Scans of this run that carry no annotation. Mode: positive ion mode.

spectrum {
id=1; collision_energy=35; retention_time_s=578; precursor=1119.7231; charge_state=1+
mz 877.2467, h 100
}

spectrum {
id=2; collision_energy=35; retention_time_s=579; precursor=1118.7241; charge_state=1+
mz 943.7815, h 100
}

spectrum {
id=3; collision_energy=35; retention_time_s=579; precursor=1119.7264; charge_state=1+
mz 905.0682, h 31 / mz 1090.7568, h 100
}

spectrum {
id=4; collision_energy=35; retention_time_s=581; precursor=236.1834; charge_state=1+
mz 158.9770, h 70 / mz 163.9386, h 10 / mz 166.1156, h 71 / mz 176.1452, h 20 / mz 179.0293, h 13
mz 180.2183, h 100 / mz 188.8470, h 9 / mz 194.9371, h 11 / mz 207.0128, h 23 / mz 207.9380, h 8
mz 218.2012, h 88 / mz 219.0723, h 38
}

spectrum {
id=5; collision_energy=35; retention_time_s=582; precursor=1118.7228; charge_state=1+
mz 650.5536, h 100
}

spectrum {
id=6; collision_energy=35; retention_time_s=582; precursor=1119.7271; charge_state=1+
mz 863.3807, h 91 / mz 1061.9950, h 72 / mz 1087.1232, h 74 / mz 1101.8596, h 100
}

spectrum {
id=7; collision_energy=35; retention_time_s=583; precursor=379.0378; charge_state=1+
mz 309.9676, h 32 / mz 311.0486, h 100
}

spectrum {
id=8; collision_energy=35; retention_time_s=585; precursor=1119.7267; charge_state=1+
mz 672.3914, h 100 / mz 1092.2019, h 53
}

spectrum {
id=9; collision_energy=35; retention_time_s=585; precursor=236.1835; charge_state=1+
mz 123.8971, h 7 / mz 149.9670, h 8 / mz 159.0630, h 35 / mz 166.0784, h 100 / mz 177.0621, h 14
mz 179.1437, h 64 / mz 192.0128, h 13 / mz 195.1924, h 14 / mz 204.2371, h 29 / mz 218.1655, h 30
mz 219.0008, h 16 / mz 221.1424, h 19
}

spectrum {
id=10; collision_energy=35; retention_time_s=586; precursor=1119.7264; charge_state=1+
mz 516.7360, h 84 / mz 672.3932, h 92 / mz 756.1281, h 100
}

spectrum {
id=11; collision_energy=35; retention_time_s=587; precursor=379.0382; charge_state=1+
mz 309.9937, h 33 / mz 310.9504, h 100
}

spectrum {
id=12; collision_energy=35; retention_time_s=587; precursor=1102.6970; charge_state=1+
mz 485.2684, h 19 / mz 486.3213, h 15 / mz 607.2979, h 7 / mz 608.2570, h 8 / mz 647.3121, h 18
mz 648.3849, h 27 / mz 665.2485, h 86 / mz 666.3104, h 100 / mz 892.5526, h 10 / mz 893.3070, h 8
mz 971.5441, h 10 / mz 989.5271, h 7 / mz 1044.4260, h 37 / mz 1084.5781, h 51
}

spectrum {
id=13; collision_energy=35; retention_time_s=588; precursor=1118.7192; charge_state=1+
mz 663.0577, h 100
}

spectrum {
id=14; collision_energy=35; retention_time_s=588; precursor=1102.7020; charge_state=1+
mz 485.2643, h 14 / mz 486.3173, h 24 / mz 607.2819, h 8 / mz 608.3661, h 9 / mz 647.2549, h 20
mz 648.3044, h 26 / mz 665.2427, h 79 / mz 666.2621, h 100 / mz 892.1370, h 14 / mz 893.1746, h 12
mz 1043.7480, h 8 / mz 1044.5455, h 34 / mz 1084.0829, h 15 / mz 1084.7285, h 28
}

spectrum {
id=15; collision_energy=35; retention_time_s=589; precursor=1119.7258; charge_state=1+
mz 668.1888, h 38 / mz 729.6117, h 17 / mz 893.2693, h 40 / mz 999.4373, h 100 / mz 1075.6401, h 32
}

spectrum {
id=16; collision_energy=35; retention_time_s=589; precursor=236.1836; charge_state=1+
mz 86.1113, h 100 / mz 87.1331, h 58
}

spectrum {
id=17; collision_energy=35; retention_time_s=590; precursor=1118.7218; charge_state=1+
mz 666.3938, h 100 / mz 667.4529, h 56 / mz 1090.1672, h 27
}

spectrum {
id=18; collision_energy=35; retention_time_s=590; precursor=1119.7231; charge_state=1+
mz 621.4640, h 100
}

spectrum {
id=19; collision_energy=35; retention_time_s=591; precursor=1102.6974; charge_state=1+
mz 485.2112, h 23 / mz 486.2458, h 21 / mz 487.3146, h 5 / mz 607.4240, h 9 / mz 647.2732, h 32
mz 648.3994, h 22 / mz 665.2455, h 100 / mz 666.2054, h 92 / mz 892.4357, h 11 / mz 971.6136, h 8
mz 1043.4255, h 6 / mz 1044.4517, h 24 / mz 1083.5793, h 14 / mz 1084.6284, h 43
}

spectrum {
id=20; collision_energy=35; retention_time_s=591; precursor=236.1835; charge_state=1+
mz 159.1318, h 51 / mz 161.9861, h 10 / mz 166.1843, h 23 / mz 176.1482, h 6 / mz 179.0756, h 13
mz 180.0444, h 100 / mz 192.1558, h 15 / mz 195.2181, h 10 / mz 202.0757, h 8 / mz 207.1892, h 16
mz 212.9158, h 6 / mz 218.1218, h 25 / mz 218.9886, h 10 / mz 226.8399, h 10
}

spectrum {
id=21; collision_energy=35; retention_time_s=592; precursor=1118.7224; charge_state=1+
mz 664.7628, h 100 / mz 680.2194, h 65 / mz 1100.5493, h 71
}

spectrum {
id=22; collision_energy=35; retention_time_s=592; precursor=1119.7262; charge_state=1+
mz 964.3257, h 100
}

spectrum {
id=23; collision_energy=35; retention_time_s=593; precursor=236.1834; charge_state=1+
mz 153.1210, h 8 / mz 159.0917, h 24 / mz 166.1880, h 100 / mz 180.2300, h 85 / mz 186.8485, h 9
mz 190.2291, h 8 / mz 192.0681, h 13 / mz 194.8923, h 22 / mz 208.2544, h 6 / mz 218.2017, h 16
mz 218.9820, h 21
}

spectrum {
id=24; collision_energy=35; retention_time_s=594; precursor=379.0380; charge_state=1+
mz 309.9697, h 29 / mz 310.9736, h 100
}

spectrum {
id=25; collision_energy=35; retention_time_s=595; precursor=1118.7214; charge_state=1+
mz 1073.6099, h 100
}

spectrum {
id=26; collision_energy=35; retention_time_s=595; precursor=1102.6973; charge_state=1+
mz 485.2571, h 11 / mz 486.2518, h 17 / mz 607.2950, h 6 / mz 647.2893, h 18 / mz 648.3396, h 19
mz 665.3029, h 83 / mz 666.3034, h 100 / mz 892.4752, h 10 / mz 971.3524, h 6 / mz 989.2325, h 6
mz 1043.8705, h 10 / mz 1044.5740, h 21 / mz 1083.7347, h 6 / mz 1084.6112, h 36
}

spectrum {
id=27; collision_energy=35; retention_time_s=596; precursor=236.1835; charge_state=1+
mz 87.9845, h 7 / mz 137.1352, h 6 / mz 144.9870, h 6 / mz 159.1764, h 31 / mz 166.2083, h 100
mz 173.9106, h 7 / mz 179.0558, h 28 / mz 190.1335, h 23 / mz 192.0817, h 5 / mz 194.9781, h 9
mz 213.1439, h 8 / mz 218.1694, h 44 / mz 218.9367, h 22 / mz 227.1192, h 11
}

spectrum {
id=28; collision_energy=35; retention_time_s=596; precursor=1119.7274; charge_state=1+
mz 635.3868, h 47 / mz 750.5068, h 100 / mz 762.2803, h 22
}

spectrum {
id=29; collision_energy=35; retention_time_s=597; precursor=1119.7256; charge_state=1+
mz 591.2319, h 48 / mz 1098.9049, h 100
}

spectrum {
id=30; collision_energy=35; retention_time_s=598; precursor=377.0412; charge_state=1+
mz 307.9902, h 31 / mz 308.9872, h 100
}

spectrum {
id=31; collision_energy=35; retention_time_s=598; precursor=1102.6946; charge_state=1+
mz 339.3524, h 8 / mz 485.2798, h 24 / mz 486.3467, h 22 / mz 607.3027, h 10 / mz 608.4301, h 10
mz 647.2717, h 23 / mz 648.3739, h 25 / mz 665.2650, h 80 / mz 666.3701, h 100 / mz 892.3795, h 9
mz 893.2303, h 7 / mz 1044.4191, h 31 / mz 1083.5145, h 8 / mz 1084.5708, h 43
}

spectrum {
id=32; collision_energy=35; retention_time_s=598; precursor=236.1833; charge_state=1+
mz 86.1027, h 100
}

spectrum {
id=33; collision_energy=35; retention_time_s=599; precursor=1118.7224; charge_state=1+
mz 487.2011, h 81 / mz 760.1520, h 100 / mz 987.2227, h 18 / mz 1060.3932, h 58
}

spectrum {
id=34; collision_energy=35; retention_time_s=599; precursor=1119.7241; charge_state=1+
mz 829.6031, h 57 / mz 838.4316, h 100 / mz 987.7234, h 54 / mz 1058.7170, h 14
}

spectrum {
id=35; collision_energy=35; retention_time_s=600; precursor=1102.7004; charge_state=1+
mz 485.2152, h 23 / mz 486.2404, h 16 / mz 487.2401, h 6 / mz 607.1974, h 7 / mz 647.2640, h 24
mz 648.2546, h 21 / mz 665.2261, h 100 / mz 666.3241, h 89 / mz 892.5692, h 7 / mz 971.6078, h 9
mz 1043.5669, h 7 / mz 1044.4088, h 27 / mz 1083.6555, h 10 / mz 1084.5452, h 38
}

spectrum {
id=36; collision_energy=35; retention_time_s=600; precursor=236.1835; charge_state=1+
mz 86.1222, h 100 / mz 87.1507, h 55
}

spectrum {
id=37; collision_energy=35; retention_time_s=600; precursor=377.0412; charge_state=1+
mz 307.9761, h 30 / mz 309.0483, h 100
}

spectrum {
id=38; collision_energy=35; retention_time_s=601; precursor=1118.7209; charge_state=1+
mz 1100.4889, h 100
}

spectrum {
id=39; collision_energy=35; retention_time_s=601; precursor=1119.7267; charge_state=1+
mz 575.4448, h 15 / mz 765.3543, h 54 / mz 878.3790, h 36 / mz 1008.7483, h 28 / mz 1045.1824, h 84
mz 1087.5372, h 100
}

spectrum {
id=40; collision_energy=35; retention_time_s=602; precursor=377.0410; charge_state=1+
mz 307.9833, h 30 / mz 308.9796, h 100
}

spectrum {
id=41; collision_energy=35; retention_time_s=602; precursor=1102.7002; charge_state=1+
mz 485.3065, h 22 / mz 486.2323, h 15 / mz 607.2142, h 11 / mz 608.3645, h 8 / mz 647.3157, h 20
mz 648.3939, h 24 / mz 665.3015, h 91 / mz 666.2698, h 100 / mz 892.4050, h 11 / mz 893.4829, h 10
mz 1043.7804, h 9 / mz 1044.5615, h 28 / mz 1083.6014, h 9 / mz 1084.5798, h 50
}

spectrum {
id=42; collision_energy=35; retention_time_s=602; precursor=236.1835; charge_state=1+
mz 147.0082, h 7 / mz 159.0846, h 24 / mz 172.1907, h 10 / mz 178.9733, h 16 / mz 180.1117, h 32
mz 190.1324, h 22 / mz 191.0676, h 4 / mz 192.1859, h 13 / mz 204.0976, h 52 / mz 207.9631, h 6
mz 218.0746, h 100 / mz 218.9464, h 5 / mz 226.9316, h 5 / mz 227.8763, h 10
}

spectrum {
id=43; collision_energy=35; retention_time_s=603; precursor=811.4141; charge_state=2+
mz 666.5869, h 8 / mz 680.1138, h 50 / mz 681.0083, h 11 / mz 722.6419, h 14 / mz 736.5949, h 100
mz 737.4702, h 20 / mz 788.1198, h 18 / mz 788.9634, h 6 / mz 794.0240, h 6 / mz 801.6807, h 6
mz 1065.4631, h 6 / mz 1164.5194, h 13 / mz 1165.5764, h 12 / mz 1221.5792, h 7
}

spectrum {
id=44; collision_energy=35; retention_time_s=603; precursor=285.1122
mz 133.1052, h 13 / mz 136.1252, h 24 / mz 150.0620, h 100 / mz 164.0405, h 4 / mz 223.0974, h 3
mz 266.9975, h 4
}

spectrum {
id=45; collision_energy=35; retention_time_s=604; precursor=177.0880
mz 95.0597, h 10 / mz 121.1316, h 8 / mz 128.9852, h 8 / mz 132.9069, h 18 / mz 134.1554, h 12
mz 135.0932, h 31 / mz 136.1013, h 30 / mz 141.0641, h 100 / mz 144.8575, h 10 / mz 145.9878, h 7
mz 149.0775, h 65 / mz 153.9338, h 9 / mz 159.1145, h 66 / mz 168.1070, h 15
}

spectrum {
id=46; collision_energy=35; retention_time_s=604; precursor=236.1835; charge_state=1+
mz 86.0927, h 100 / mz 87.1028, h 61
}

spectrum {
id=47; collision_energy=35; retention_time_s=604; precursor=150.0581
mz 104.1753, h 33 / mz 133.0529, h 100
}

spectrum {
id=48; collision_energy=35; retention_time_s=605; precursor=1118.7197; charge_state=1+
mz 511.8793, h 28 / mz 667.1703, h 61 / mz 849.2035, h 56 / mz 1028.1700, h 100 / mz 1097.9055, h 83
}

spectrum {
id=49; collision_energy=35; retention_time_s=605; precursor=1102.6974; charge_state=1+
mz 485.3300, h 22 / mz 486.3385, h 20 / mz 607.2561, h 7 / mz 647.2512, h 26 / mz 648.3488, h 26
mz 665.2544, h 100 / mz 666.3859, h 71 / mz 891.3837, h 6 / mz 892.4905, h 11 / mz 971.6191, h 6
mz 1043.4246, h 9 / mz 1044.4607, h 19 / mz 1083.5728, h 15 / mz 1084.6378, h 37
}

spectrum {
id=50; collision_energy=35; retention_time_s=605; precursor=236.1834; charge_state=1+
mz 106.0670, h 53 / mz 152.1734, h 4 / mz 158.8804, h 15 / mz 161.1180, h 7 / mz 165.9866, h 64
mz 175.8718, h 17 / mz 178.1185, h 11 / mz 179.1892, h 46 / mz 180.1677, h 63 / mz 190.0407, h 7
mz 192.1762, h 7 / mz 204.0070, h 15 / mz 218.1135, h 100 / mz 219.1438, h 14
}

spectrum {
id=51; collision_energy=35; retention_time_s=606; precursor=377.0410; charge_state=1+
mz 307.9809, h 32 / mz 308.9537, h 100
}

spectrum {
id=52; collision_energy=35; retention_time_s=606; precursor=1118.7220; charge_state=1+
mz 610.4716, h 52 / mz 668.3144, h 100 / mz 785.9429, h 54
}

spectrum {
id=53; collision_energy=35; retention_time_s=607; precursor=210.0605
mz 175.0129, h 5 / mz 192.8835, h 100
}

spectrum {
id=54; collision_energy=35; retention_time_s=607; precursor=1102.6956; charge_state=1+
mz 339.2909, h 7 / mz 485.3243, h 34 / mz 486.2754, h 18 / mz 607.2222, h 8 / mz 647.2732, h 29
mz 648.3151, h 26 / mz 665.1960, h 100 / mz 666.3209, h 75 / mz 892.4922, h 11 / mz 971.5348, h 7
mz 1043.4980, h 13 / mz 1044.3888, h 20 / mz 1083.5925, h 15 / mz 1084.5146, h 40
}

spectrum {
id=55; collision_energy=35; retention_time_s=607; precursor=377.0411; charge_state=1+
mz 308.0164, h 31 / mz 308.9838, h 100
}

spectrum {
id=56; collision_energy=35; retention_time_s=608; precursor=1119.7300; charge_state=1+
mz 489.6935, h 24 / mz 978.5768, h 15 / mz 1005.6458, h 31 / mz 1015.4012, h 100 / mz 1078.4614, h 78
mz 1091.6089, h 16 / mz 1100.8441, h 76
}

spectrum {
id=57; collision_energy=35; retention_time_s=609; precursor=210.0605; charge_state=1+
mz 175.0843, h 5 / mz 193.0418, h 100
}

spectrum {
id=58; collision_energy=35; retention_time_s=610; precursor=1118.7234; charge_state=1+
mz 722.3621, h 26 / mz 1087.2802, h 100
}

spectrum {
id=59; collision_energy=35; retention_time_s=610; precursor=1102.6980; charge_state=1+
mz 339.2220, h 8 / mz 485.3030, h 21 / mz 486.2108, h 23 / mz 607.2582, h 9 / mz 608.3251, h 9
mz 647.2260, h 22 / mz 648.2127, h 32 / mz 665.2380, h 95 / mz 666.2760, h 100 / mz 892.4357, h 14
mz 1043.2878, h 7 / mz 1044.3286, h 28 / mz 1083.7849, h 8 / mz 1084.5778, h 43
}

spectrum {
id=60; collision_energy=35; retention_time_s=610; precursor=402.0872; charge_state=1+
mz 227.0831, h 10 / mz 240.2453, h 100 / mz 256.0932, h 20 / mz 273.1864, h 6 / mz 288.2255, h 9
mz 320.8627, h 35 / mz 326.7462, h 35 / mz 357.1321, h 11 / mz 364.2040, h 31 / mz 375.9256, h 9
mz 383.2996, h 46 / mz 384.3751, h 39 / mz 385.3100, h 15
}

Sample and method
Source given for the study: Brassica oleracea var. capitata
Instrument: LTQ-FT (Thermo Fisher Scientific)
Sample: organism: Brassica oleracea var. capitata; cultivar: K7-705; tissue: leaf
Title: Comparison of leaf metabolites among cabbage varieties
Accession: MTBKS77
